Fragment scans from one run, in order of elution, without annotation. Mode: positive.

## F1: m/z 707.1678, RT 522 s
mz,intensity
117.067,8
149.038,5
207.221,4
223.059,6
224.063,4
281.048,4
282.035,4
285.009,3
299.059,11
341.025,5
342.021,4
355.072,11
356.069,7
357.073,6
358.068,6
359.061,6
360.026,3
372.102,3
465.212,4
705.460,5
705.503,5
707.172,100

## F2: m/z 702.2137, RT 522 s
mz,intensity
149.041,17
223.065,36
224.062,23
225.040,31
226.046,15
266.999,17
268.001,21
281.052,44
283.045,18
285.007,23
299.061,83
341.016,47
343.021,17
355.068,100
356.069,48
357.065,26
359.022,29
360.027,17
371.095,26
429.091,22
430.087,17
431.086,15

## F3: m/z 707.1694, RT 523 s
mz,intensity
95.085,7
135.069,8
148.066,8
168.135,8
206.154,8
223.060,11
247.095,7
249.256,7
286.005,7
301.059,7
327.069,11
332.288,8
357.064,9
359.263,9
360.030,8
361.013,9
388.153,8
430.228,9
549.489,7
579.378,7
704.459,8
707.168,100

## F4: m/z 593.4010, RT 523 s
mz,intensity
117.069,13
142.104,8
149.057,11
156.084,9
166.096,8
174.082,8
185.080,7
190.123,7
195.066,9
211.068,12
212.063,7
213.073,29
295.145,8
310.302,10
365.296,8
370.152,8
479.262,14
482.269,10
535.326,9
590.449,9
591.388,63
593.408,100

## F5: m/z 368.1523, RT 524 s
mz,intensity
165.975,25
166.984,20
167.986,3
199.965,100
200.966,6
201.960,8
284.293,14
285.296,4
366.372,3

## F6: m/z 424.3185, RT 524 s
mz,intensity
126.020,10
143.083,8
147.114,9
177.174,13
221.172,12
255.202,8
268.129,11
281.188,8
284.301,7
313.194,11
333.152,10
367.344,8
368.248,18
369.264,13
381.255,10
396.327,11
409.304,8
410.306,7
412.476,10
421.316,8
421.425,10
424.323,100

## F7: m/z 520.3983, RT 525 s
mz,intensity
149.096,23
163.111,7
173.093,3
181.122,3
188.105,3
190.122,10
191.105,22
208.132,8
209.118,6
232.130,15
233.129,5
237.110,4
250.143,100
251.146,13
278.140,22
279.140,6
296.146,21
297.148,4
362.271,5
408.269,12
409.274,4
520.398,31

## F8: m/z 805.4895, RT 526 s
mz,intensity
149.058,9
163.109,13
219.175,9
231.103,6
267.121,6
287.154,6
415.176,100
416.179,16
417.180,13
471.241,89
472.243,17
473.249,7
527.298,93
528.303,29
563.229,16
564.234,7
581.245,8
619.298,14
620.289,7
675.347,10
676.370,6
731.427,12

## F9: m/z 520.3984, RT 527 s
mz,intensity
133.096,2
149.096,14
163.110,6
173.091,4
190.120,13
191.105,22
192.112,3
208.061,5
208.132,5
209.117,9
219.106,3
232.133,12
233.129,3
236.128,4
250.142,100
251.147,14
278.137,21
279.143,3
296.147,23
408.275,8
409.276,4
520.396,10

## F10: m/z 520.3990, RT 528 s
mz,intensity
135.116,3
149.097,7
163.109,9
167.989,3
181.120,9
190.119,13
191.105,38
192.066,3
192.105,6
208.131,6
209.114,13
214.119,4
219.104,4
232.131,19
237.108,4
250.141,100
251.146,16
278.138,22
296.146,22
408.276,21
409.271,4
520.400,35

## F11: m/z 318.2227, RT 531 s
mz,intensity
116.048,58
147.112,38
148.033,88
149.029,47
162.035,100
164.048,52
260.145,39
262.779,27
275.178,35
277.207,45
278.141,45
303.208,35
315.217,35
316.254,49

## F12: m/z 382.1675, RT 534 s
mz,intensity
157.041,3
165.939,2
165.977,14
166.985,12
167.006,3
167.980,10
172.164,2
179.990,3
193.189,3
199.914,2
199.927,4
199.965,100
200.967,17
201.961,14
202.965,3
209.140,2
230.161,2
242.100,2
297.300,7
298.314,4
312.316,3
380.296,3

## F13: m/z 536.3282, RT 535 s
mz,intensity
115.960,9
170.078,11
191.148,8
253.042,66
266.164,12
282.278,47
299.304,9
307.935,9
309.099,100
310.104,16
318.794,14
333.347,8
365.165,75
366.167,24
383.174,19
408.794,18
422.241,8
429.298,13
453.799,9
473.357,8
497.278,12
507.284,10

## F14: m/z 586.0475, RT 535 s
mz,intensity
111.066,18
115.061,15
135.078,15
140.098,14
153.061,16
164.073,17
165.072,16
167.097,17
181.093,16
191.124,15
209.072,17
211.093,16
227.089,20
235.068,17
239.177,15
245.097,16
269.111,17
351.961,13
373.963,13
413.974,20
457.876,13
558.014,100

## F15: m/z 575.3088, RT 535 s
mz,intensity
100.078,9
147.119,8
163.127,10
171.119,8
251.048,29
262.110,12
265.159,17
266.159,9
267.085,11
307.050,8
307.108,31
308.116,9
323.285,9
335.289,8
343.201,18
363.172,100
364.179,31
364.350,8
371.283,8
381.310,10
419.234,39
484.200,10

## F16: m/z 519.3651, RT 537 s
mz,intensity
164.096,18
167.993,20
171.013,17
191.896,20
197.096,17
231.100,14
232.090,19
251.058,23
252.053,13
253.050,29
296.151,18
307.104,43
310.313,16
326.150,13
349.125,13
355.141,13
407.245,27
408.227,22
409.253,14
420.237,15
460.813,13
519.361,100

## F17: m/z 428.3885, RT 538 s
mz,intensity
98.101,16
107.088,9
133.096,15
189.071,11
207.163,10
222.088,7
247.131,9
270.220,11
282.274,9
301.286,8
304.260,8
315.101,10
328.322,7
335.294,8
357.111,11
369.273,15
400.152,5
413.111,8
426.365,9
428.388,100

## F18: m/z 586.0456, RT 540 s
mz,intensity
107.079,14
161.130,11
165.055,9
173.046,10
187.151,10
189.169,12
190.094,13
223.094,11
241.035,18
248.107,10
269.991,11
316.946,11
334.192,9
349.971,9
351.971,9
384.889,9
393.996,12
413.965,11
455.976,15
496.007,9
558.011,100
559.012,17

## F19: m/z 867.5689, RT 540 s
mz,intensity
99.062,19
126.046,21
166.027,19
168.065,81
169.067,27
184.042,64
185.041,19
193.093,30
193.167,26
231.055,21
245.141,16
248.028,40
249.061,22
273.058,21
284.050,65
291.071,100
309.089,36
327.092,47
331.176,30
426.960,20
519.379,18
552.376,15

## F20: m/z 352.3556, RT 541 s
mz,intensity
156.137,15
159.120,5
167.996,5
173.074,4
187.143,5
254.233,3
270.284,6
284.303,4
298.309,5
307.141,3
311.166,5
312.115,4
326.155,3
340.940,3
343.917,2
350.200,4
352.356,100

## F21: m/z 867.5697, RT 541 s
mz,intensity
143.076,16
151.086,19
168.063,100
184.035,20
193.102,34
194.021,12
206.022,12
232.038,18
248.029,27
266.040,63
273.053,12
284.054,19
291.079,30
292.088,14
309.079,23
310.094,13
327.090,36
328.100,12
426.234,13
461.326,24
563.332,13
851.591,13

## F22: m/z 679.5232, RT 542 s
mz,intensity
119.093,7
155.066,7
233.129,20
251.135,12
279.129,10
284.013,7
353.204,10
363.265,9
371.212,13
378.341,8
391.259,100
392.256,26
409.259,10
410.291,8
521.401,18
522.398,10
523.462,9
537.486,10
551.413,9
567.396,12
595.469,20
679.531,15

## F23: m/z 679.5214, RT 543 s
mz,intensity
121.108,26
137.129,20
199.083,22
232.979,22
233.141,21
279.046,22
279.133,20
280.260,19
335.268,23
340.353,54
360.301,22
391.260,100
409.271,40
465.335,31
483.343,23
515.161,22
521.396,45
521.453,36
522.388,34
523.469,60
677.408,22
679.528,26

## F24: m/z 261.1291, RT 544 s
mz,intensity
137.860,14
150.073,11
259.107,11
261.132,100

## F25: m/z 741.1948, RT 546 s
mz,intensity
115.078,14
147.063,30
149.039,24
167.053,21
186.070,13
207.033,17
221.080,13
239.095,26
281.052,45
282.051,25
299.061,100
300.078,15
326.970,24
341.016,39
342.016,26
344.979,18
359.025,39
360.026,13
400.992,13
415.040,33
416.037,13
429.080,12

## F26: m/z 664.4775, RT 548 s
mz,intensity
96.084,10
150.134,8
179.107,14
188.141,8
257.226,47
260.127,9
278.141,21
303.229,36
304.236,32
324.144,10
334.192,8
380.214,13
390.263,12
441.220,9
492.329,12
552.352,40
553.359,28
622.025,9
625.423,29
626.426,9
662.489,9
664.474,100

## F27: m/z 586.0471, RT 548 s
mz,intensity
119.089,13
159.118,25
173.130,54
174.134,10
206.106,11
236.180,11
248.084,10
285.214,16
290.007,8
307.103,8
307.124,11
307.956,10
347.167,10
351.968,9
389.389,10
393.962,14
457.988,9
459.256,10
475.993,20
522.386,10
558.014,100
583.253,14

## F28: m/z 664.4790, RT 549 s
mz,intensity
109.097,26
133.103,32
149.130,24
193.120,26
257.228,97
260.131,20
278.135,24
303.233,59
336.219,21
346.267,24
380.207,42
381.227,27
396.233,22
398.215,33
440.234,21
492.337,40
522.945,20
552.352,97
553.377,23
625.445,22
662.509,42
664.479,100

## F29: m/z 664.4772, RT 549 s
mz,intensity
135.082,21
156.099,20
163.147,16
173.131,21
175.144,18
187.153,19
215.105,17
216.135,29
278.124,16
295.211,17
303.224,40
324.143,19
337.220,27
350.163,18
364.194,17
374.275,18
495.286,28
508.340,18
552.351,70
605.455,21
662.490,42
664.477,100

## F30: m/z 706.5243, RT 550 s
mz,intensity
117.067,9
177.070,8
177.092,9
251.184,10
265.176,8
272.185,8
290.133,10
306.104,8
306.135,19
309.196,10
342.175,9
370.150,14
436.257,11
438.283,16
482.275,34
483.272,8
576.388,10
579.339,9
594.404,42
595.401,24
596.412,12
706.522,100

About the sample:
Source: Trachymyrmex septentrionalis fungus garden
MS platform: maXis
Sample: material: fungus garden; extract: DCM:MeOH 2:1; method: C18 UHPLC, maXis Q-TOF ESI
Study: 20180213 NSF FGA metadata MassIVE
